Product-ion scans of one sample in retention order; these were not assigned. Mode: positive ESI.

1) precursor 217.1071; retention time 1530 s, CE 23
|mass|RA|
|:-:|:-:|
|100.8647|188|
|108.9431|176|
|155.0702|311|
|176.0709|168|
|210.1716|162|
|217.1078|999|

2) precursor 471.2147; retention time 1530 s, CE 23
|mass|RA|
|:-:|:-:|
|56.0096|113|
|105.9428|131|
|144.9923|134|
|213.9198|131|
|245.9931|135|
|250.2103|138|
|471.2142|999|

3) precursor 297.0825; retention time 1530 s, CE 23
|mass|RA|
|:-:|:-:|
|58.7970|902|
|73.2736|999|
|95.4545|946|
|137.2947|905|
|138.0715|913|
|152.1980|966|

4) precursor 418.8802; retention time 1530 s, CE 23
|mass|RA|
|:-:|:-:|
|50.1387|731|
|66.5726|727|
|74.7877|655|
|91.0620|691|
|116.4605|677|
|141.2861|719|
|202.0659|999|
|215.6518|716|
|350.8915|921|

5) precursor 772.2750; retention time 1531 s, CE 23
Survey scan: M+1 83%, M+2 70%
|mass|RA|
|:-:|:-:|
|89.8614|849|
|91.9578|882|
|107.9672|959|
|291.1211|849|
|368.8378|947|
|630.7944|999|

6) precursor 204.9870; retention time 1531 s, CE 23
|mass|RA|
|:-:|:-:|
|49.0404|105|
|88.9782|204|
|94.0751|104|
|143.8253|98|
|204.9871|999|

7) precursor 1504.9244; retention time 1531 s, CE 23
|mass|RA|
|:-:|:-:|
|193.1498|518|
|193.1622|509|
|194.0506|592|
|202.0888|999|
|205.4191|517|
|286.8866|534|
|295.9442|528|
|301.8620|440|
|322.6459|623|
|563.1469|574|
|605.4991|525|
|621.1390|588|
|1204.0851|636|
|1299.2501|702|

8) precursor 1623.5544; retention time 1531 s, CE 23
|mass|RA|
|:-:|:-:|
|166.3762|472|
|168.4533|459|
|171.2468|474|
|202.0887|999|
|224.2734|578|
|254.8280|481|
|563.9863|587|
|948.8508|483|
|1045.6207|495|
|1137.8794|505|
|1144.5106|607|
|1184.3800|481|

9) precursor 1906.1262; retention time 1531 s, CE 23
|mass|RA|
|:-:|:-:|
|202.0889|999|
|210.9404|658|
|359.2339|553|
|373.7495|593|
|391.4931|655|
|492.2720|618|
|1030.5492|654|
|1036.8805|644|
|1151.6289|564|
|1392.0247|563|

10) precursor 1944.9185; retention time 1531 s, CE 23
|mass|RA|
|:-:|:-:|
|153.7908|784|
|249.5140|753|
|257.6835|911|
|325.0237|871|
|528.8877|728|
|594.6920|870|
|802.5115|849|
|1083.3928|823|
|1144.3329|999|
|1241.7887|793|
|1585.0426|983|

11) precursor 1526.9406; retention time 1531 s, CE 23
|mass|RA|
|:-:|:-:|
|214.9091|863|
|284.7616|999|
|342.0661|819|
|482.4975|884|
|781.0716|902|

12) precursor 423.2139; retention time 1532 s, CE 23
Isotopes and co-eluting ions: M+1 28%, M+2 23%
|mass|RA|
|:-:|:-:|
|109.8737|838|
|132.0965|733|
|137.9150|779|
|371.7944|929|
|383.8317|939|
|389.8133|999|

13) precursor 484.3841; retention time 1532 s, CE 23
|mass|RA|
|:-:|:-:|
|56.9801|519|
|69.0415|578|
|71.9202|582|
|116.0256|544|
|202.0889|999|
|205.2617|561|
|244.0818|584|
|253.7423|623|
|334.1789|532|

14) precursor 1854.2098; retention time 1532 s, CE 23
|mass|RA|
|:-:|:-:|
|201.7604|867|
|277.9356|861|
|280.3719|908|
|288.7530|850|
|310.2545|916|
|339.2207|851|
|426.6474|988|
|479.1406|999|
|522.1126|841|
|648.6351|843|
|734.9859|920|
|775.2337|919|
|1177.9237|928|

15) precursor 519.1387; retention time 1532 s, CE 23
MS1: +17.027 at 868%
|mass|RA|
|:-:|:-:|
|58.0049|602|
|97.0243|571|
|196.1773|576|
|224.0667|608|
|234.0278|532|
|299.0612|999|
|404.6818|638|

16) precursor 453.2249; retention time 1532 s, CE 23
|mass|RA|
|:-:|:-:|
|64.8883|292|
|77.8767|269|
|127.9057|290|
|192.0420|290|
|400.0277|298|
|453.2253|999|

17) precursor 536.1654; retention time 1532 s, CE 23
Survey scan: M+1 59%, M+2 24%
|mass|RA|
|:-:|:-:|
|133.1141|287|
|161.8326|281|
|164.0687|323|
|281.0514|506|
|299.0620|999|
|415.0358|730|
|503.1069|463|

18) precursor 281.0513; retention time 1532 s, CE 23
|mass|RA|
|:-:|:-:|
|75.9469|377|
|94.0235|450|
|127.0635|476|
|181.1288|406|
|205.2208|407|
|281.0510|999|

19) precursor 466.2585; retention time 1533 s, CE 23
|mass|RA|
|:-:|:-:|
|83.9438|889|
|150.0777|872|
|279.8546|990|
|309.7208|999|

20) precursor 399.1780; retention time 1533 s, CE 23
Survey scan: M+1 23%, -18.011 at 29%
|mass|RA|
|:-:|:-:|
|52.9885|22|
|55.0543|27|
|56.0250|25|
|253.7895|25|
|399.1778|999|

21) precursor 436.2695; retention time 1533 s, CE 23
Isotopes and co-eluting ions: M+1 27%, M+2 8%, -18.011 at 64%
|mass|RA|
|:-:|:-:|
|68.8846|901|
|76.8765|813|
|231.2483|746|
|312.0180|999|

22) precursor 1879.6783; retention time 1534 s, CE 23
|mass|RA|
|:-:|:-:|
|199.8018|883|
|294.1774|999|
|466.0312|914|
|880.8942|967|
|925.5578|984|
|941.3847|909|
|1301.0115|998|

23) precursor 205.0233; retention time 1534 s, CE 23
|mass|RA|
|:-:|:-:|
|66.0462|116|
|68.9272|117|
|88.9782|178|
|205.0230|999|

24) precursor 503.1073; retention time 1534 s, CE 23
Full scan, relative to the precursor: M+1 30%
|mass|RA|
|:-:|:-:|
|59.9315|242|
|149.0450|462|
|281.0512|358|
|299.0618|999|
|415.0358|874|
|428.1821|245|
|474.4532|290|
|475.9886|300|

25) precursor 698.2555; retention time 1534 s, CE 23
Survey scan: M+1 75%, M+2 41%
|mass|RA|
|:-:|:-:|
|77.9766|440|
|90.0094|428|
|107.9666|517|
|202.0657|604|
|239.0944|772|
|257.1769|422|
|295.1026|679|
|319.7716|486|
|369.1230|999|

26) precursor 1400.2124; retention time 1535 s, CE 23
|mass|RA|
|:-:|:-:|
|277.3490|797|
|353.0602|999|
|384.9670|828|
|415.3934|911|
|455.2559|881|
|1093.5034|793|

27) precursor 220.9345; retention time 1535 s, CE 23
|mass|RA|
|:-:|:-:|
|56.0620|200|
|90.9767|999|
|165.0231|184|

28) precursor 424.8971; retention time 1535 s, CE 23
|mass|RA|
|:-:|:-:|
|56.9283|937|
|278.0680|999|
|278.1380|874|

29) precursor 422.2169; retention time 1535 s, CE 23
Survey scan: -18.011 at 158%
|mass|RA|
|:-:|:-:|
|57.9838|525|
|92.0741|551|
|102.8522|454|
|201.8519|557|
|202.0658|909|
|202.0890|999|

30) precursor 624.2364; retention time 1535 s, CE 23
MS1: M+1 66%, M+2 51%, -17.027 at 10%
|mass|RA|
|:-:|:-:|
|95.0537|218|
|145.0223|256|
|203.0856|999|
|247.0311|227|
|295.1037|409|
|304.2213|226|
|325.2616|206|
|330.1625|188|
|396.9475|212|
|511.3351|236|

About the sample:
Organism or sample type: Homo sapiens
Instrument: Thermo Orbitrap Exploris 240
Material: cultured fibroblast cells
Treatment: mock infection
Time: 72 hours post infection
Strain: HFF-hTERT fibroblasts
Run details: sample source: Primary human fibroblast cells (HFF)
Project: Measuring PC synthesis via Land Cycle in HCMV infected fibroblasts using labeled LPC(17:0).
